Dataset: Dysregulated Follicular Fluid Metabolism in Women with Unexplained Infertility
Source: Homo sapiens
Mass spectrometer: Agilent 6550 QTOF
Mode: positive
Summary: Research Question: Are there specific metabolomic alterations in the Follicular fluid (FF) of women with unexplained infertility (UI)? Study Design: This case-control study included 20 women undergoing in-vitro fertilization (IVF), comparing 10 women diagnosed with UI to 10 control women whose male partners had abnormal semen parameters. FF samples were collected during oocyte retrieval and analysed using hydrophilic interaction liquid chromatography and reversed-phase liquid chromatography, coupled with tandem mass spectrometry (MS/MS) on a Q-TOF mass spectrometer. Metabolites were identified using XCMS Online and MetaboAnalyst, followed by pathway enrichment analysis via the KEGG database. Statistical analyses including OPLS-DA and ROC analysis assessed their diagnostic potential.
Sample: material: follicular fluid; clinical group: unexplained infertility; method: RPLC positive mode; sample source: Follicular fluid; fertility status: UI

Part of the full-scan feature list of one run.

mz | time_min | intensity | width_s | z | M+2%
764.671 | 15.63 | 2.2e3 | 59 | - | -
854.800 | 15.69 | 3.9e3 | 222 | - | -
948.887 | 15.69 | 3.2e3 | 191 | - | -
644.495 | 15.69 | 2.4e3 | 133 | - | -
826.770 | 15.78 | 4.4e3 | 220 | - | -
807.721 | 15.78 | 3.9e3 | 222 | - | -
935.876 | 15.78 | 3.3e3 | 193 | - | -
365.103 | 15.78 | 2.9e3 | 196 | - | -
976.919 | 15.78 | 2.8e3 | 177 | - | -
643.600 | 15.78 | 2.6e3 | 190 | - | -
839.783 | 15.83 | 1.1e4 | 222 | 1 | -
741.674 | 15.83 | 6.0e3 | 237 | 1 | -
881.828 | 15.83 | 6.0e3 | 230 | - | -
116.106 | 15.83 | 4.6e3 | 234 | - | -
772.654 | 15.83 | 4.4e3 | 180 | - | -
909.859 | 15.83 | 3.1e3 | 201 | - | -
738.654 | 15.83 | 2.9e3 | 206 | - | -
868.749 | 15.83 | 2.6e3 | 178 | - | -
946.863 | 15.83 | 2.5e3 | 170 | - | -
951.907 | 15.83 | 2.1e3 | 135 | - | -
687.553 | 15.83 | 1.8e3 | 42 | - | -
638.651 | 15.91 | 1.7e4 | 229 | - | -
282.277 | 15.91 | 1.6e4 | 266 | - | -
835.751 | 15.91 | 8.7e3 | 242 | - | -
821.736 | 15.91 | 7.5e3 | 248 | - | -
728.600 | 15.91 | 7.4e3 | 215 | - | -
756.631 | 15.91 | 6.8e3 | 218 | - | -
584.594 | 15.91 | 5.9e3 | 231 | - | -
159.156 | 15.91 | 4.7e3 | 276 | - | -
744.625 | 15.91 | 4.3e3 | 92 | - | -
922.870 | 15.91 | 3.3e3 | 201 | - | -
416.282 | 15.91 | 2.6e3 | 238 | - | -
283.173 | 15.91 | 2.4e3 | 148 | - | -
755.689 | 15.91 | 2.3e3 | 64 | - | -
105.069 | 15.91 | 2.1e3 | 78 | - | -
892.825 | 15.97 | 9.6e3 | 220 | 1 | -
281.293 | 15.97 | 7.0e3 | 261 | - | -
360.321 | 15.97 | 6.9e3 | 253 | - | -
894.837 | 15.97 | 5.3e3 | 209 | - | -
420.257 | 15.97 | 4.9e3 | 266 | - | -
798.675 | 15.97 | 4.3e3 | 232 | - | -
466.405 | 15.97 | 4.0e3 | 266 | - | -
195.100 | 15.97 | 3.7e3 | 290 | - | -
352.231 | 15.97 | 2.5e3 | 208 | - | -
242.127 | 15.97 | 2.5e3 | 194 | - | -
600.465 | 15.97 | 2.4e3 | 240 | - | -
554.459 | 15.97 | 2.3e3 | 132 | - | -
956.853 | 15.97 | 1.9e3 | 46 | - | -
249.183 | 16.06 | 1.1e4 | 261 | - | -
624.635 | 16.06 | 8.5e3 | 213 | 1 | -
722.518 | 16.06 | 4.5e3 | 208 | - | -
936.886 | 16.06 | 4.0e3 | 203 | - | -
771.647 | 16.06 | 3.4e3 | 215 | - | -
826.705 | 16.06 | 3.4e3 | 191 | - | -
871.742 | 16.06 | 2.4e3 | 208 | - | -
988.919 | 16.06 | 2.2e3 | 173 | - | -
308.205 | 16.06 | 2.2e3 | 69 | - | -
622.615 | 16.06 | 2.1e3 | 98 | - | -
329.156 | 16.06 | 2.1e3 | 50 | - | -
752.671 | 16.06 | 2.0e3 | 116 | - | -
974.798 | 16.06 | 2.0e3 | 45 | - | -
706.433 | 16.06 | 1.9e3 | 113 | - | -
717.531 | 16.06 | 1.8e3 | 37 | - | -
866.809 | 16.11 | 1.3e4 | 216 | 1 | -
794.717 | 16.11 | 1.2e4 | 228 | - | -
311.311 | 16.11 | 4.1e3 | 277 | - | -
165.089 | 16.11 | 3.7e3 | 264 | - | -
730.603 | 16.11 | 3.5e3 | 241 | - | -
165.126 | 16.11 | 3.4e3 | 224 | - | -
944.847 | 16.11 | 2.6e3 | 185 | - | -
694.490 | 16.11 | 2.6e3 | 205 | - | -
941.821 | 16.11 | 2.2e3 | 140 | - | -
493.316 | 16.11 | 2.2e3 | 121 | - | -
858.662 | 16.11 | 2.2e3 | 144 | - | -
326.222 | 16.11 | 2.2e3 | 73 | - | -
443.332 | 16.11 | 2.1e3 | 75 | - | -
654.606 | 16.11 | 1.8e3 | 34 | - | -
141.030 | 16.11 | 1.8e3 | 37 | - | -
862.780 | 16.19 | 1.8e4 | 228 | 1 | -
796.733 | 16.19 | 1.6e4 | 228 | - | -
834.749 | 16.19 | 1.5e4 | 228 | - | -
808.733 | 16.19 | 1.5e4 | 228 | - | -
908.854 | 16.19 | 5.7e3 | 239 | - | -
780.702 | 16.19 | 5.6e3 | 228 | - | -
920.853 | 16.19 | 4.1e3 | 213 | - | -
149.095 | 16.19 | 4.0e3 | 243 | - | -
648.391 | 16.19 | 3.6e3 | 238 | - | -
710.627 | 16.19 | 3.1e3 | 235 | - | -
435.275 | 16.19 | 3.0e3 | 242 | - | -
960.888 | 16.19 | 2.9e3 | 187 | - | -
882.830 | 16.19 | 2.3e3 | 171 | - | -
614.480 | 16.19 | 2.2e3 | 231 | - | -
554.555 | 16.19 | 2.0e3 | 51 | - | -
784.719 | 16.19 | 1.9e3 | 62 | - | -
551.627 | 16.19 | 1.9e3 | 28 | - | -
820.733 | 16.25 | 1.4e4 | 228 | - | -
823.752 | 16.25 | 1.3e4 | 228 | - | -
784.660 | 16.25 | 8.8e3 | 231 | - | -
297.214 | 16.25 | 7.6e3 | 283 | - | -
639.654 | 16.25 | 7.5e3 | 229 | - | -
770.644 | 16.25 | 6.5e3 | 225 | - | -
714.584 | 16.25 | 6.2e3 | 218 | - | -
700.567 | 16.25 | 5.0e3 | 215 | - | -
672.531 | 16.25 | 3.3e3 | 221 | - | -
305.156 | 16.25 | 2.9e3 | 225 | - | -
193.121 | 16.25 | 2.7e3 | 219 | - | -
910.780 | 16.25 | 2.7e3 | 202 | - | -
937.891 | 16.25 | 2.4e3 | 173 | - | -
702.552 | 16.25 | 2.3e3 | 101 | - | -
682.593 | 16.25 | 2.1e3 | 169 | - | -
596.604 | 16.34 | 1.1e4 | 216 | - | -
940.817 | 16.34 | 3.5e3 | 202 | - | -
866.738 | 16.34 | 3.3e3 | 83 | - | -
526.428 | 16.34 | 2.9e3 | 268 | - | -
634.376 | 16.34 | 2.7e3 | 224 | - | -
556.439 | 16.34 | 2.6e3 | 254 | - | -
644.494 | 16.34 | 2.4e3 | 43 | - | -
734.407 | 16.34 | 2.3e3 | 72 | - | -
604.436 | 16.34 | 2.3e3 | 166 | - | -
618.450 | 16.34 | 2.3e3 | 51 | - | -
397.181 | 16.34 | 2.2e3 | 17 | - | -
824.689 | 16.34 | 1.9e3 | 59 | - | -
506.331 | 16.40 | 3.6e3 | 257 | - | -
179.142 | 16.40 | 2.6e3 | 57 | - | -
723.524 | 16.40 | 2.4e3 | 176 | - | -
416.217 | 16.40 | 2.0e3 | 40 | - | -
530.401 | 16.40 | 1.8e3 | 26 | - | -
311.231 | 16.48 | 1.2e4 | 273 | - | -
540.443 | 16.48 | 4.3e3 | 266 | - | -
686.552 | 16.48 | 3.7e3 | 241 | - | -
540.534 | 16.48 | 3.6e3 | 255 | - | -
716.531 | 16.48 | 3.6e3 | 213 | 1 | -
584.467 | 16.48 | 3.3e3 | 254 | - | -
328.210 | 16.48 | 3.0e3 | 56 | - | -
482.401 | 16.48 | 2.6e3 | 242 | - | -
475.293 | 16.48 | 2.5e3 | 179 | - | -
652.663 | 16.48 | 2.3e3 | 169 | - | -
620.432 | 16.48 | 2.2e3 | 185 | - | -
648.462 | 16.48 | 2.2e3 | 81 | - | -
547.397 | 16.48 | 2.1e3 | 71 | - | -
193.158 | 16.48 | 2.0e3 | 45 | - | -
434.272 | 16.54 | 1.2e4 | 248 | - | -
408.365 | 16.54 | 8.0e3 | 162 | - | -
452.391 | 16.54 | 7.1e3 | 226 | - | -
364.340 | 16.54 | 6.6e3 | 31 | - | -
496.417 | 16.54 | 5.7e3 | 257 | - | -
436.395 | 16.54 | 5.2e3 | 234 | - | -
597.607 | 16.54 | 4.6e3 | 211 | - | -
480.421 | 16.54 | 4.1e3 | 236 | - | -
392.370 | 16.54 | 3.8e3 | 184 | - | -
524.453 | 16.54 | 3.0e3 | 190 | - | -
309.324 | 16.54 | 3.0e3 | 238 | - | -
195.122 | 16.54 | 2.7e3 | 89 | - | -
628.494 | 16.54 | 2.6e3 | 240 | - | -
532.379 | 16.54 | 2.4e3 | 93 | - | -
240.179 | 16.54 | 2.2e3 | 89 | - | -
476.302 | 16.54 | 2.1e3 | 80 | - | -
574.424 | 16.54 | 2.1e3 | 71 | - | -
343.259 | 16.54 | 1.8e3 | 40 | - | -
516.422 | 16.63 | 1.1e4 | 266 | - | -
298.201 | 16.63 | 1.0e4 | 266 | 1 | -
492.401 | 16.63 | 9.4e3 | 257 | - | -
614.566 | 16.63 | 7.0e3 | 234 | 1 | -
415.209 | 16.63 | 6.5e3 | 277 | - | -
545.456 | 16.63 | 6.4e3 | 266 | - | -
492.313 | 16.63 | 6.1e3 | 257 | - | -
550.624 | 16.63 | 5.0e3 | 257 | - | -
114.090 | 16.63 | 4.9e3 | 145 | - | -
575.093 | 16.63 | 4.6e3 | 238 | - | -
420.316 | 16.63 | 4.5e3 | 273 | - | -
478.386 | 16.63 | 4.3e3 | 244 | - | -
450.355 | 16.63 | 3.9e3 | 234 | - | -
586.537 | 16.63 | 3.2e3 | 220 | - | -
646.354 | 16.63 | 3.1e3 | 55 | - | -
612.551 | 16.63 | 3.1e3 | 229 | - | -
478.298 | 16.63 | 3.0e3 | 238 | - | -
209.118 | 16.63 | 2.9e3 | 270 | - | -
406.277 | 16.63 | 2.8e3 | 240 | - | -
504.339 | 16.63 | 2.7e3 | 244 | - | -
474.284 | 16.63 | 2.6e3 | 65 | - | -
598.538 | 16.63 | 2.5e3 | 17 | - | -
532.411 | 16.63 | 2.4e3 | 93 | - | -
124.076 | 16.63 | 2.3e3 | 36 | - | -
632.433 | 16.63 | 2.2e3 | 106 | - | -
618.417 | 16.63 | 2.0e3 | 30 | - | -
429.401 | 16.63 | 2.0e3 | 21 | - | -
254.246 | 16.63 | 2.0e3 | 22 | - | -
486.373 | 16.63 | 1.9e3 | 43 | - | -
150.025 | 16.63 | 1.9e3 | 39 | - | -
252.158 | 16.63 | 1.9e3 | 27 | - | -
322.316 | 16.63 | 1.7e3 | 18 | - | -
407.267 | 16.69 | 1.6e4 | 254 | 1 | -
130.158 | 16.69 | 1.2e4 | 231 | - | -
331.215 | 16.69 | 1.1e4 | 254 | 1 | -
279.157 | 16.69 | 1.0e4 | 276 | - | -
356.240 | 16.69 | 9.2e3 | 36 | 1 | 19
369.380 | 16.69 | 8.7e3 | 85 | 1 | -
809.408 | 16.69 | 8.5e3 | 17 | - | -
302.303 | 16.69 | 8.5e3 | 26 | - | -
251.126 | 16.69 | 7.4e3 | 278 | - | -
326.376 | 16.69 | 6.9e3 | 249 | - | -
246.241 | 16.69 | 6.9e3 | 31 | - | -
311.184 | 16.69 | 6.4e3 | 40 | 1 | -
376.200 | 16.69 | 5.5e3 | 231 | - | -
336.323 | 16.69 | 5.4e3 | 277 | - | -
312.323 | 16.69 | 4.9e3 | 280 | - | -
290.267 | 16.69 | 4.7e3 | 26 | - | -
358.329 | 16.69 | 4.3e3 | 39 | - | -
355.366 | 16.69 | 4.2e3 | 43 | - | -
296.182 | 16.69 | 4.1e3 | 31 | - | -
128.105 | 16.69 | 4.0e3 | 238 | - | -
416.369 | 16.69 | 3.5e3 | 231 | - | -
558.287 | 16.69 | 3.4e3 | 249 | - | -
272.257 | 16.69 | 3.4e3 | 132 | - | -
303.304 | 16.69 | 3.0e3 | 228 | - | -
448.297 | 16.69 | 2.9e3 | 200 | - | -
546.436 | 16.69 | 2.7e3 | 30 | - | -
676.668 | 16.69 | 2.5e3 | 150 | - | -
338.229 | 16.69 | 2.5e3 | 36 | - | -
313.190 | 16.69 | 2.5e3 | 254 | - | -
293.170 | 16.69 | 2.4e3 | 30 | - | -
381.381 | 16.69 | 2.4e3 | 17 | - | -
230.246 | 16.69 | 2.4e3 | 22 | - | -
299.303 | 16.69 | 2.3e3 | 22 | - | -
286.213 | 16.69 | 2.3e3 | 36 | - | -
242.209 | 16.69 | 2.3e3 | 17 | - | -
332.279 | 16.69 | 2.2e3 | 26 | - | -
275.161 | 16.69 | 2.2e3 | 65 | - | -
374.324 | 16.69 | 2.2e3 | 22 | - | -
504.386 | 16.69 | 2.1e3 | 17 | - | -
390.318 | 16.69 | 2.0e3 | 17 | - | -
250.085 | 16.69 | 2.0e3 | 53 | - | -
330.208 | 16.69 | 1.9e3 | 22 | - | -
292.212 | 16.69 | 1.9e3 | 27 | - | -
806.564 | 16.77 | 1.7e4 | 17 | 1 | -
332.329 | 16.77 | 1.5e4 | 238 | 1 | -
289.167 | 16.77 | 9.6e3 | 17 | - | -
291.164 | 16.77 | 8.2e3 | 22 | - | -
121.038 | 16.77 | 4.1e3 | 38 | - | -
242.283 | 16.77 | 3.5e3 | 238 | - | -
214.252 | 16.77 | 3.4e3 | 22 | - | -
205.085 | 16.77 | 3.1e3 | 282 | - | -
315.185 | 16.77 | 2.9e3 | 26 | - | -
505.027 | 16.77 | 2.8e3 | 22 | - | -
705.579 | 16.77 | 2.3e3 | 18 | - | -
244.225 | 16.77 | 2.2e3 | 27 | - | -
344.207 | 16.77 | 2.1e3 | 27 | - | -
223.133 | 16.77 | 2.1e3 | 35 | - | -
233.114 | 16.77 | 1.8e3 | 31 | - | -
703.570 | 16.84 | 1.7e4 | 22 | - | -
427.387 | 16.84 | 6.8e3 | 27 | - | -
312.360 | 16.84 | 4.3e3 | 32 | - | -
340.391 | 16.84 | 3.9e3 | 61 | - | -
158.095 | 16.84 | 3.7e3 | 221 | - | -
324.324 | 16.84 | 3.5e3 | 18 | - | -
390.262 | 16.84 | 2.4e3 | 31 | - | -
293.242 | 16.84 | 1.9e3 | 44 | - | -
129.993 | 16.91 | 1.6e4 | 48 | - | -
522.351 | 16.91 | 1.5e4 | 22 | 1 | -
544.336 | 16.91 | 1.4e4 | 22 | 1 | 24
399.355 | 16.91 | 1.3e4 | 23 | 1 | -
268.262 | 16.91 | 1.1e4 | 27 | - | -
296.293 | 16.91 | 6.0e3 | 23 | - | -
485.355 | 16.91 | 5.7e3 | 32 | - | -
191.013 | 16.91 | 4.4e3 | 65 | - | -
294.159 | 16.91 | 4.3e3 | 57 | 1 | -
355.215 | 16.91 | 4.3e3 | 31 | - | -
134.969 | 16.91 | 4.1e3 | 53 | - | -
151.111 | 16.91 | 3.7e3 | 230 | - | -
256.298 | 16.91 | 3.6e3 | 27 | - | -
143.999 | 16.91 | 3.2e3 | 48 | - | -
282.148 | 16.91 | 3.1e3 | 32 | - | -
122.096 | 16.91 | 2.9e3 | 185 | - | -
235.167 | 16.91 | 2.8e3 | 35 | - | -
296.163 | 16.91 | 2.6e3 | 22 | - | -
342.261 | 16.91 | 2.6e3 | 31 | - | -
314.230 | 16.91 | 2.5e3 | 27 | - | -
368.277 | 16.91 | 2.3e3 | 18 | - | -
310.199 | 16.91 | 2.2e3 | 31 | - | -
107.048 | 16.91 | 2.0e3 | 44 | - | -
118.122 | 16.91 | 2.0e3 | 18 | - | -
370.292 | 16.91 | 1.9e3 | 18 | - | -
135.080 | 16.91 | 1.8e3 | 38 | - | -
115.081 | 16.91 | 1.5e3 | 26 | - | -
268.152 | 16.91 | 1.5e3 | 36 | - | -
136.112 | 16.91 | 1.5e3 | 22 | - | -
133.101 | 16.91 | 1.4e3 | 27 | - | -
128.142 | 16.91 | 1.4e3 | 27 | - | -
207.173 | 16.91 | 1.3e3 | 23 | - | -
251.103 | 16.91 | 1.2e3 | 23 | - | -
195.134 | 16.91 | 1.1e3 | 33 | - | -
160.132 | 16.91 | 1.0e3 | 23 | - | -
494.321 | 16.99 | 5.8e3 | 22 | 1 | -
201.042 | 16.99 | 4.9e3 | 46 | - | -
518.318 | 16.99 | 4.1e3 | 22 | - | -
113.083 | 16.99 | 3.6e3 | 64 | - | -
123.080 | 16.99 | 3.6e3 | 59 | - | -
568.336 | 16.99 | 3.2e3 | 22 | - | -
228.267 | 16.99 | 2.7e3 | 18 | - | -
188.034 | 16.99 | 2.7e3 | 33 | - | -
163.121 | 16.99 | 2.5e3 | 33 | - | -
172.168 | 16.99 | 1.4e3 | 23 | - | -
702.234 | 16.99 | 1.3e3 | 18 | - | -
131.085 | 16.99 | 1.3e3 | 30 | - | -
250.802 | 16.99 | 1.3e3 | 31 | - | -
125.986 | 16.99 | 1.3e3 | 29 | - | -
295.188 | 16.99 | 1.3e3 | 26 | - | -
117.069 | 16.99 | 1.2e3 | 39 | - | -
160.097 | 16.99 | 1.2e3 | 21 | - | -
149.059 | 16.99 | 1.2e3 | 56 | - | -
167.105 | 16.99 | 1.1e3 | 29 | - | -
189.099 | 16.99 | 1.0e3 | 18 | - | -
221.152 | 16.99 | 1.0e3 | 22 | - | -
159.077 | 16.99 | 9.8e2 | 41 | - | -
184.063 | 17.08 | 1.1e4 | 23 | - | -
162.112 | 17.08 | 3.8e3 | 30 | - | -
127.072 | 17.08 | 2.8e3 | 43 | - | -
177.053 | 17.08 | 1.9e3 | 34 | - | -
188.091 | 17.08 | 1.3e3 | 21 | - | -
163.075 | 17.08 | 1.3e3 | 33 | - | -
147.115 | 17.08 | 1.0e3 | 29 | - | -
181.122 | 17.08 | 9.0e2 | 29 | - | -
132.889 | 17.08 | 8.5e2 | 32 | - | -
158.116 | 17.08 | 6.7e2 | 16 | - | -
322.737 | 17.08 | 6.6e2 | 26 | - | -
138.054 | 17.14 | 3.5e3 | 25 | - | -
236.148 | 17.14 | 3.3e3 | 27 | - | -
112.999 | 17.14 | 3.0e3 | 46 | - | -
173.011 | 17.14 | 1.4e3 | 42 | - | -
192.844 | 17.14 | 1.1e3 | 30 | - | -
324.734 | 17.14 | 9.9e2 | 29 | - | -
189.970 | 17.14 | 8.9e2 | 81 | - | -
190.930 | 17.14 | 8.4e2 | 15 | - | -
420.656 | 17.14 | 7.3e2 | 24 | - | -
476.617 | 17.14 | 7.3e2 | 19 | - | -
252.799 | 17.14 | 6.7e2 | 21 | - | -
132.079 | 17.14 | 6.7e2 | 21 | - | -
244.104 | 17.14 | 5.6e2 | 27 | - | -
302.827 | 17.14 | 5.5e2 | 16 | - | -
478.615 | 17.14 | 5.2e2 | 21 | - | -
188.068 | 17.14 | 5.1e2 | 39 | - | -
312.768 | 17.14 | 4.5e2 | 23 | - | -
194.117 | 17.21 | 7.2e3 | 41 | - | -
132.101 | 17.21 | 4.3e3 | 40 | - | -
308.760 | 17.21 | 1.8e3 | 33 | - | -
333.102 | 17.21 | 1.8e3 | 42 | 1 | -
148.112 | 17.21 | 1.6e3 | 29 | - | -
310.758 | 17.21 | 1.2e3 | 26 | - | -
145.067 | 17.21 | 1.0e3 | 16 | - | -
107.085 | 17.21 | 9.6e2 | 33 | - | -
382.692 | 17.21 | 9.2e2 | 21 | - | -
368.716 | 17.21 | 8.9e2 | 26 | - | -
384.689 | 17.21 | 8.1e2 | 21 | - | -
256.819 | 17.21 | 6.6e2 | 17 | - | -
181.084 | 17.21 | 6.3e2 | 20 | - | -
164.928 | 17.21 | 6.2e2 | 19 | - | -
424.676 | 17.21 | 5.9e2 | 20 | - | -
241.154 | 17.21 | 4.6e2 | 15 | - | -
129.100 | 17.26 | 1.6e4 | 51 | 1 | -
144.101 | 17.26 | 1.6e4 | 44 | 1 | -
152.057 | 17.26 | 5.9e3 | 39 | - | -
112.099 | 17.26 | 1.8e3 | 29 | - | -
366.718 | 17.26 | 1.2e3 | 26 | - | -
190.847 | 17.26 | 1.1e3 | 26 | - | -
306.763 | 17.26 | 1.0e3 | 29 | - | -
133.927 | 17.26 | 9.8e2 | 73 | - | -
248.805 | 17.26 | 9.5e2 | 24 | - | -
364.721 | 17.26 | 7.7e2 | 24 | - | -
287.938 | 17.26 | 6.2e2 | 17 | - | -
142.122 | 17.26 | 5.9e2 | 16 | - | -
190.069 | 17.26 | 5.5e2 | 31 | - | -
198.860 | 17.26 | 5.0e2 | 18 | - | -
131.929 | 17.28 | 1.7e3 | 87 | - | -
426.674 | 17.28 | 7.8e2 | 19 | - | -
139.987 | 17.28 | 7.2e2 | 43 | - | -
200.092 | 17.28 | 5.5e2 | 35 | - | -
484.633 | 17.28 | 5.0e2 | 19 | - | -
155.069 | 17.28 | 4.3e2 | 10 | - | -
482.633 | 17.28 | 3.7e2 | 15 | - | -
161.011 | 17.28 | 3.2e2 | 13 | - | -
135.044 | 17.32 | 2.0e3 | 44 | - | -
150.942 | 17.32 | 1.4e3 | 107 | - | -
125.059 | 17.32 | 9.8e2 | 36 | - | -
154.131 | 17.32 | 6.3e2 | 30 | - | -
233.078 | 17.32 | 5.0e2 | 12 | - | -
178.121 | 17.34 | 9.7e2 | 19 | - | -
145.065 | 17.34 | 7.4e2 | 12 | - | -
198.122 | 17.34 | 7.0e2 | 19 | - | -
254.822 | 17.34 | 6.3e2 | 19 | - | -
196.862 | 17.34 | 5.8e2 | 19 | - | -
101.105 | 17.34 | 5.7e2 | 15 | - | -
149.131 | 17.34 | 4.9e2 | 16 | - | -
231.053 | 17.34 | 4.6e2 | 15 | - | -
145.965 | 17.34 | 3.7e2 | 16 | - | -
151.084 | 17.39 | 1.3e3 | 39 | - | -
120.054 | 17.39 | 6.1e2 | 28 | - | -
160.003 | 17.39 | 3.9e2 | 15 | - | -
199.975 | 17.39 | 3.8e2 | 15 | - | -
102.969 | 17.39 | 3.3e2 | 16 | - | -
117.049 | 17.43 | 6.8e2 | 25 | - | -
